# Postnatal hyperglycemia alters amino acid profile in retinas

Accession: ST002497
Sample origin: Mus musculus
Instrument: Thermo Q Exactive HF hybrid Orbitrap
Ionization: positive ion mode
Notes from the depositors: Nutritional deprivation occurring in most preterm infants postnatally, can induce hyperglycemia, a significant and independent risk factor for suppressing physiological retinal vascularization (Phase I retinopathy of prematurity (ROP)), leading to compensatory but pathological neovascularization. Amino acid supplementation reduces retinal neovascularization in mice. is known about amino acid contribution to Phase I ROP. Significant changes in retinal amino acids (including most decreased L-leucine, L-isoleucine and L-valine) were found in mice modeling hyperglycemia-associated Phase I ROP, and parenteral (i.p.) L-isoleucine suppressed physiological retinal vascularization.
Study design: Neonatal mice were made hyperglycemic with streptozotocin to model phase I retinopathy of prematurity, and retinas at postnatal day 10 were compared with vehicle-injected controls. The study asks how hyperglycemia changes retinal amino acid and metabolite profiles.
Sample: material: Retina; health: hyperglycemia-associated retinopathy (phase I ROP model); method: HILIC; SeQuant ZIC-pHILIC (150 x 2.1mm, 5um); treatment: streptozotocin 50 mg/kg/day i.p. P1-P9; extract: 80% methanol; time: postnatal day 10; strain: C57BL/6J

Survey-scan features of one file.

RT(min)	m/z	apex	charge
13.32	205.0818	1.2e5	-
13.32	777.6341	1.0e5	2
13.32	316.0789	7.9e4	-
13.32	343.0398	4.4e4	-
13.32	232.1401	4.0e4	-
13.32	990.9812	3.3e4	-
13.35	948.4654	3.2e5	-
13.35	948.7153	2.2e5	-
13.35	276.1551	1.2e5	1
13.35	777.8851	1.1e5	-
13.35	949.2162	7.2e4	-
13.35	665.0399	4.6e4	-
13.40	198.0273	6.6e4	-
13.42	359.0847	2.0e5	1
13.42	589.0447	1.5e5	1
13.42	484.1167	1.1e5	1
13.42	562.1552	8.1e4	1
13.42	426.9914	6.5e4	-
13.42	190.1185	4.9e4	-
13.42	991.4814	3.7e4	-
13.42	323.0112	3.6e4	-
13.42	182.0811	3.5e4	-
13.42	611.0270	3.3e4	-
13.44	233.1493	9.6e4	-
13.44	105.0428	8.1e4	-
13.47	176.0376	2.2e5	-
13.47	274.0141	1.7e5	1
13.47	180.0445	1.1e5	-
13.47	219.1338	7.5e4	-
13.47	278.0213	5.3e4	-
13.49	383.1158	1.5e5	1
13.49	366.0962	8.7e4	1
13.49	245.0564	5.5e4	-
13.49	88.0222	4.3e4	-
13.51	304.1613	1.5e5	1
13.51	262.1394	5.5e4	-
13.51	522.0091	3.8e4	-
13.51	134.0271	3.2e4	-
13.51	930.1208	3.1e4	1
13.53	191.0661	3.9e5	1
13.53	572.7673	1.6e5	2
13.53	572.5166	1.6e5	2
13.53	763.0198	6.5e4	3
13.53	319.1132	4.9e4	-
13.53	212.1516	4.9e4	-
13.53	184.1185	3.5e4	-
13.56	462.0420	9.6e4	1
13.56	505.0844	7.7e4	1
13.56	705.9403	7.2e4	-
13.56	364.1926	5.7e4	-
13.56	87.0923	3.1e4	-
13.58	365.0623	1.1e5	-
13.58	405.1614	8.3e4	1
13.58	291.1192	6.5e4	-
13.58	617.6981	5.3e4	-
13.60	618.1992	1.3e5	-
13.60	484.0239	3.8e4	-
13.60	210.0972	3.4e4	-
13.65	618.0742	1.7e5	-
13.65	617.8234	1.4e5	2
13.65	587.6188	1.2e5	3
13.65	442.0424	1.2e5	-
13.65	749.1054	1.0e5	1
13.65	706.0832	9.7e4	-
13.65	363.9402	7.1e4	-
13.65	322.0353	5.7e4	-
13.65	212.0397	5.2e4	-
13.65	334.1240	5.0e4	-
13.65	706.5123	4.8e4	-
13.65	409.1229	3.2e4	-
13.67	262.0503	1.1e5	-
13.67	408.0288	5.5e4	-
13.67	506.0059	4.9e4	-
13.67	289.1614	4.1e4	-
13.67	549.3986	3.1e4	-
13.69	363.9354	3.7e4	-
13.72	617.9487	1.8e5	-
13.72	706.2266	9.7e4	-
13.72	290.1454	6.4e4	-
13.74	372.5444	1.3e5	-
13.74	744.0827	7.7e4	1
13.74	668.1566	6.6e4	1
13.74	618.4497	4.2e4	-
13.74	111.0920	3.1e4	-
13.74	624.0953	3.1e4	-
13.77	337.1713	3.4e4	-
13.79	225.0156	1.0e5	-
13.79	127.0391	5.9e4	-
13.81	243.0262	1.2e5	-
13.81	488.1639	3.6e4	-
13.81	149.0232	3.1e4	-
13.84	84.0450	2.8e5	1
13.84	306.0954	7.4e4	-
13.84	349.0614	6.2e4	-
13.84	241.0815	4.2e4	-
13.86	343.0535	2.5e5	1
13.86	408.1610	2.0e5	1
13.86	287.0870	1.7e5	1
13.86	581.1939	1.3e5	1
13.86	102.0555	7.8e4	-
13.86	98.9847	7.5e4	-
13.86	322.1243	6.4e4	-
13.86	609.1887	5.9e4	-
13.86	475.2035	5.5e4	1
13.86	587.1097	5.2e4	-
13.86	320.1085	5.2e4	-
13.86	375.1143	4.6e4	-
13.86	446.1169	3.7e4	-
13.86	88.0400	3.6e4	-
13.86	158.0447	3.5e4	-
13.86	260.0526	3.3e4	-
13.88	283.0186	3.1e5	1
13.88	263.0871	1.5e5	1
13.88	299.0848	1.2e5	1
13.88	538.1678	9.5e4	1
13.88	447.0386	7.0e4	-
13.88	706.3702	6.6e4	-
13.88	282.1002	3.4e4	-
13.88	269.0764	3.4e4	-
13.90	303.0474	5.7e4	-
13.93	431.1022	3.5e5	1
13.93	449.0770	1.9e5	1
13.93	404.0253	1.5e5	1
13.93	334.0352	7.0e4	-
13.95	453.0840	6.0e4	-
14.00	426.0071	3.3e4	-
14.02	100.1126	7.4e4	-
14.02	347.1668	4.4e4	-
14.04	104.1265	1.7e5	-
14.04	243.0737	1.4e5	-
14.06	291.0819	1.0e5	1
14.06	336.1397	6.3e4	1
14.09	104.0879	2.3e5	-
14.09	537.0989	1.1e5	2
14.09	313.0637	8.9e4	-
14.09	265.0556	4.3e4	-
14.11	104.1265	2.6e5	-
14.11	114.1280	1.1e5	-
14.11	240.9246	7.5e4	-
14.13	128.9535	1.4e5	-
14.13	164.9298	1.3e5	-
14.13	262.9065	1.2e5	-
14.13	249.0713	8.0e4	-
14.13	218.9840	5.8e4	-
14.13	300.8913	5.4e4	-
14.16	548.0902	3.4e4	2
14.16	667.0831	3.2e4	-
14.18	709.7920	2.8e5	1
14.18	621.0681	8.7e4	-
14.18	827.9224	7.6e4	-
14.18	290.0978	7.3e4	-
14.18	74.0858	4.5e4	-
14.18	205.1180	3.3e4	-
14.20	105.1043	2.2e5	-
14.20	621.1936	2.1e5	-
14.20	220.9251	8.2e4	-
14.20	319.1608	6.1e4	-
14.20	710.6518	5.9e4	-
14.20	183.9744	4.8e4	-
14.20	242.9069	3.3e4	-
14.22	621.3191	2.3e5	-
14.22	217.9499	4.4e4	-
14.22	235.9126	3.5e4	-
14.25	198.9431	8.0e4	-
14.25	592.9342	6.3e4	-
14.25	186.9116	3.1e4	-
14.27	993.3073	5.3e4	-
14.29	104.0301	7.2e4	-
14.29	74.0855	5.2e4	-
14.29	164.9203	4.1e4	-
14.29	260.0196	3.7e4	-
14.31	262.8971	4.0e4	-
14.31	74.1088	3.9e4	-
14.31	100.0763	3.8e4	-
14.34	238.0376	2.0e5	1
14.34	592.8105	7.4e4	-
14.34	284.1965	6.8e4	-
14.34	222.7978	5.3e4	-
14.34	355.0185	4.8e4	-
14.34	679.2105	4.0e4	-
14.34	262.8875	3.5e4	-
14.36	710.5086	1.7e5	-
14.36	142.9384	1.0e5	-
14.36	827.7541	8.1e4	-
14.36	677.3516	4.5e4	-
14.36	183.9649	4.3e4	-
14.36	164.9811	3.1e4	-
14.38	104.1454	3.2e5	-
14.38	828.4235	1.4e5	-
14.38	594.4347	4.1e4	-
14.41	277.1026	2.1e5	-
14.41	993.5054	6.7e4	-
14.41	162.9843	5.5e4	-
14.41	86.0971	5.3e4	-
14.41	755.0910	5.0e4	-
14.41	619.0703	4.6e4	-
14.41	377.1773	4.0e4	-
14.41	678.9247	4.0e4	-
14.41	81.0454	3.9e4	-
14.41	628.3163	3.8e4	-
14.41	213.0941	3.1e4	-
14.43	621.5697	2.4e5	-
14.43	234.0767	2.2e5	-
14.43	709.6490	1.3e5	-
14.43	621.6951	1.3e5	-
14.43	103.8141	1.0e5	-
14.43	621.8211	9.6e4	-
14.43	484.2766	7.2e4	1
14.43	182.0842	4.2e4	-
14.43	133.8405	3.5e4	-
14.45	105.1296	2.1e5	-
14.45	615.1667	1.7e5	-
14.45	593.1870	1.3e5	-
14.45	828.7577	7.0e4	-
14.45	844.4181	6.6e4	-
14.45	628.3075	4.2e4	-
14.45	792.0753	3.9e4	-
14.45	904.7568	3.7e4	-
14.45	844.2494	3.4e4	2
14.48	828.0899	3.2e5	-
14.48	621.4444	2.9e5	-
14.48	657.1235	9.3e4	-
14.48	679.0670	8.3e4	-
14.48	993.9071	5.7e4	-
14.48	161.1283	5.1e4	-
14.48	148.0966	5.0e4	-
14.48	461.6139	4.4e4	-
14.48	349.1714	3.9e4	-
14.48	148.1137	3.7e4	-
14.48	279.2498	3.5e4	-
14.51	290.1454	3.3e5	1
14.51	275.5669	4.9e4	-
14.51	100.1128	4.4e4	-
14.51	353.4244	3.4e4	-
14.51	78.2662	3.2e4	-
14.53	710.3656	3.2e5	-
14.53	710.2217	2.9e5	-
14.53	88.0763	2.5e5	-
14.53	617.9489	1.1e5	-
14.53	828.5914	9.1e4	-
14.53	710.6503	8.0e4	-
14.53	248.0762	6.8e4	-
14.53	103.8160	6.4e4	-
14.53	172.1159	5.6e4	-
14.53	104.3996	5.5e4	-
14.53	612.8831	5.5e4	-
14.53	613.4289	4.7e4	-
14.53	723.9308	4.5e4	-
14.53	502.0023	3.4e4	-
14.53	706.2271	3.3e4	-
14.53	301.1691	3.2e4	-
14.55	828.2576	1.8e5	-
14.55	590.0896	9.4e4	-
14.55	484.1165	8.4e4	-
14.55	245.0766	6.3e4	-
14.55	613.4371	5.4e4	-
14.55	993.7069	5.1e4	-
14.55	904.7723	4.3e4	-
14.55	828.9254	4.3e4	-
14.55	724.0740	4.3e4	-
14.55	226.1926	4.2e4	-
14.55	612.8894	4.0e4	-
14.55	710.7922	3.5e4	-
14.55	461.6191	3.3e4	-
14.57	249.0713	1.7e5	-
14.57	276.1549	1.2e5	-
14.57	657.1488	8.2e4	-
14.57	675.0731	5.1e4	-
14.57	621.9451	4.7e4	-
14.57	212.0399	4.4e4	-
14.57	212.1514	4.3e4	-
14.57	186.9339	3.6e4	-
14.59	263.0870	4.0e5	1
14.59	304.1611	2.1e5	-
14.59	733.1079	1.4e5	1
14.59	677.7821	4.0e4	-
14.59	594.1849	3.4e4	-
14.61	711.1268	2.7e5	1
14.61	388.1093	6.7e4	-
14.61	556.1380	4.9e4	-
14.61	462.1940	4.6e4	-
14.61	111.0555	4.5e4	-
14.61	593.0595	4.2e4	-
14.61	76.0764	3.6e4	-
14.63	257.1526	1.1e5	-
14.66	222.8010	4.6e4	-
14.66	278.5722	4.0e4	-
14.66	593.1839	3.6e4	-
14.66	592.9344	3.2e4	-
14.68	876.3180	3.9e4	-
14.70	109.0762	8.9e4	-
14.70	262.0502	8.7e4	-
14.70	355.0566	5.2e4	-
14.70	212.0385	4.9e4	-
14.70	193.9879	3.3e4	-
14.70	244.1905	3.1e4	-
14.72	104.1464	5.2e4	-
14.75	104.1652	1.3e5	-
14.75	176.9613	8.3e4	-
14.77	338.3414	1.3e5	1
14.77	360.0121	6.6e4	-
14.77	367.9706	5.5e4	-
14.77	235.9502	3.0e4	-
14.79	338.0300	3.0e5	-
14.79	466.0135	9.0e4	-
14.79	372.9261	3.5e4	-
14.79	597.9591	3.3e4	-
14.79	230.9947	3.2e4	-
14.81	363.0151	6.5e4	-
14.81	478.0093	3.7e4	-
14.81	593.0036	3.2e4	-
14.83	133.0277	3.5e5	-
14.83	248.0213	2.4e5	-
14.83	152.0565	4.2e4	-
14.83	482.9646	3.8e4	-
14.87	252.9766	1.7e5	-
14.87	137.9831	1.7e5	-
14.87	89.0716	3.6e4	-
14.90	104.1267	2.1e5	-
14.92	257.9320	1.1e5	-
14.94	262.8875	2.0e5	-
14.94	260.0009	5.4e4	-
14.96	183.9649	1.3e5	-
14.96	104.0888	1.0e5	-
14.96	382.8369	4.5e4	-
14.96	264.0710	4.5e4	-
15.01	198.9433	4.9e4	-
15.03	210.0607	1.2e5	1
15.03	164.9205	1.1e5	-
15.05	205.1546	4.0e5	1
15.05	362.9850	6.2e4	-
15.05	262.8972	4.9e4	-
15.05	238.0918	3.9e4	-
15.05	334.9654	3.4e4	-
15.08	206.1518	1.3e5	2
15.08	265.1114	7.9e4	-
15.08	341.0031	6.9e4	-
15.08	230.9900	3.7e4	-
15.12	236.9980	1.5e5	1
15.17	606.0849	7.8e4	1
15.17	406.1455	6.5e4	1
15.19	188.1154	1.9e5	2
15.24	260.1967	2.1e5	1
15.24	375.2236	6.4e4	1
15.33	486.0634	1.4e5	1
15.33	508.0455	5.3e4	-
15.42	371.6043	9.5e4	2
15.44	165.0880	1.9e5	-
15.44	742.2024	3.9e4	1
15.47	258.9800	3.1e4	-
15.56	364.2026	3.2e4	-
15.58	424.1020	4.6e4	1
15.61	387.1397	7.7e4	1
15.65	157.0801	5.7e4	-
15.65	240.9247	3.2e4	-
15.68	90.0920	3.1e5	-
15.75	328.0573	3.4e4	-
15.77	105.0428	8.2e4	-
15.77	306.0754	6.4e4	-
15.77	183.9746	5.1e4	-
15.79	142.9481	4.0e5	-
15.81	399.1445	3.2e4	-
15.84	301.1522	6.8e4	1
15.86	262.9067	6.8e4	-
15.98	84.0815	3.2e4	-
16.00	250.0378	6.7e4	-
16.00	130.0864	5.3e4	-
16.07	598.0687	9.6e4	1
16.07	603.0241	5.6e4	1
16.07	523.9984	5.3e4	-
16.07	203.2020	3.4e4	-
16.09	218.9841	4.6e4	-
16.09	625.0061	3.5e4	-
16.21	204.1475	5.3e4	-
16.21	203.0979	4.1e4	-
16.30	193.0947	3.5e4	-
16.32	164.9300	2.7e5	-
16.35	217.9501	5.5e4	-
16.44	239.9319	4.4e4	-
16.46	220.9253	8.7e4	-
16.46	146.1652	5.9e4	-
16.48	76.0764	1.6e5	-
16.48	242.9072	4.9e4	-
16.48	105.1027	3.4e4	-
16.51	168.9461	9.4e4	-
16.55	214.6470	9.1e4	2
16.55	186.9119	7.2e4	-
16.55	203.9556	5.1e4	-
16.58	164.0668	7.7e4	-
16.58	162.9291	4.8e4	-
16.58	204.9129	3.2e4	-
16.62	202.9215	7.4e4	-
16.62	144.9275	4.0e4	-
16.64	86.0971	2.4e5	-
16.69	226.9043	3.5e4	-
16.71	234.9177	4.7e4	-
16.71	370.2528	3.1e4	-
16.79	185.1284	1.8e5	2
16.79	369.2494	1.4e5	-
16.90	179.1284	2.1e5	-
